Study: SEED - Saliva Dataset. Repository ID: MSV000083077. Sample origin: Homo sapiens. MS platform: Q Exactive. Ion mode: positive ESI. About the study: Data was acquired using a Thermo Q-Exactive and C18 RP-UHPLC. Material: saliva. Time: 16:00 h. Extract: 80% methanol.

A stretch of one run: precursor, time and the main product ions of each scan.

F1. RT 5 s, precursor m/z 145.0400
56.965 (5), 84.960 (100), 97.008 (6), 102.970 (27), 120.981 (16), 121.966 (5), 122.019 (68)

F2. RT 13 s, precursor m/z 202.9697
84.960 (8), 125.071 (3), 138.963 (2), 156.975 (42), 161.980 (3), 162.007 (8), 174.985 (33), 179.991 (100), 180.992 (4), 184.970 (9), 191.990 (3), 192.986 (5), 198.001 (45)

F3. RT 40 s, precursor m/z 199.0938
55.935 (17), 72.937 (3), 74.097 (19), 88.968 (17), 90.948 (4), 100.076 (4), 107.950 (4), 111.044 (3), 114.972 (8), 125.003 (17), 125.961 (12), 128.951 (96), 135.945 (29), 146.961 (76), 153.956 (31), 155.034 (3), 158.961 (33), 163.075 (3), 176.972 (11), 181.072 (11), 181.086 (4), 199.094 (100)

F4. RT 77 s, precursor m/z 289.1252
90.977 (12), 237.908 (21), 248.899 (9), 289.126 (100)

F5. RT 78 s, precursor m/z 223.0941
58.996 (4), 63.912 (5), 89.060 (5), 113.964 (11), 131.974 (7), 132.959 (9), 135.162 (5), 137.964 (7), 141.959 (6), 155.975 (87), 156.982 (28), 159.969 (10), 172.952 (6), 174.993 (10), 176.981 (12), 177.055 (7), 177.956 (60), 199.997 (11), 200.972 (72), 223.094 (100)

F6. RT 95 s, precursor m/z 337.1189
60.002 (5), 60.015 (6), 68.996 (5), 70.066 (11), 163.028 (7), 198.097 (7), 233.070 (8), 247.086 (8), 278.754 (6), 279.346 (7), 291.111 (100), 297.054 (7)

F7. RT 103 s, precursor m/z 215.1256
84.960 (11), 111.045 (4), 157.026 (14), 176.940 (3), 191.987 (4), 215.126 (100)

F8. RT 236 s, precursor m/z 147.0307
56.965 (3), 58.969 (2), 60.081 (2), 64.928 (12), 83.013 (3), 84.960 (14), 88.952 (6), 92.018 (5), 97.008 (6), 119.086 (5), 122.019 (15), 123.023 (4), 123.964 (57), 124.015 (100), 142.025 (19), 147.031 (3)

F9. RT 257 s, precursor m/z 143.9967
56.965 (15), 70.013 (13), 79.018 (100), 81.014 (3), 84.960 (41), 88.023 (72), 89.021 (2), 97.008 (2), 97.028 (4), 102.970 (10), 120.024 (4), 120.981 (5), 121.966 (7), 122.019 (22)

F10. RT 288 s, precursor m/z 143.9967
56.965 (14), 59.050 (3), 62.929 (7), 70.013 (13), 79.018 (100), 80.016 (2), 81.014 (2), 84.960 (30), 88.023 (74), 97.028 (4), 102.970 (9), 103.956 (4), 120.981 (5), 121.966 (49), 122.019 (20)

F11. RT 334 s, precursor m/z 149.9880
67.935 (34), 77.999 (4), 81.034 (4), 86.006 (15), 86.026 (4), 87.004 (100), 95.031 (6), 96.009 (21), 99.003 (12), 105.034 (20), 107.086 (6), 110.020 (6), 113.964 (26), 122.019 (42), 126.972 (28), 128.019 (6), 131.974 (23), 133.076 (4), 140.030 (15), 140.951 (16), 144.983 (21), 146.974 (5)

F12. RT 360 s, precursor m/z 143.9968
56.965 (14), 62.929 (3), 70.013 (13), 79.018 (100), 81.014 (2), 84.960 (14), 88.023 (71), 97.028 (3), 102.970 (4), 103.956 (2), 120.981 (2), 121.966 (25), 122.019 (6)
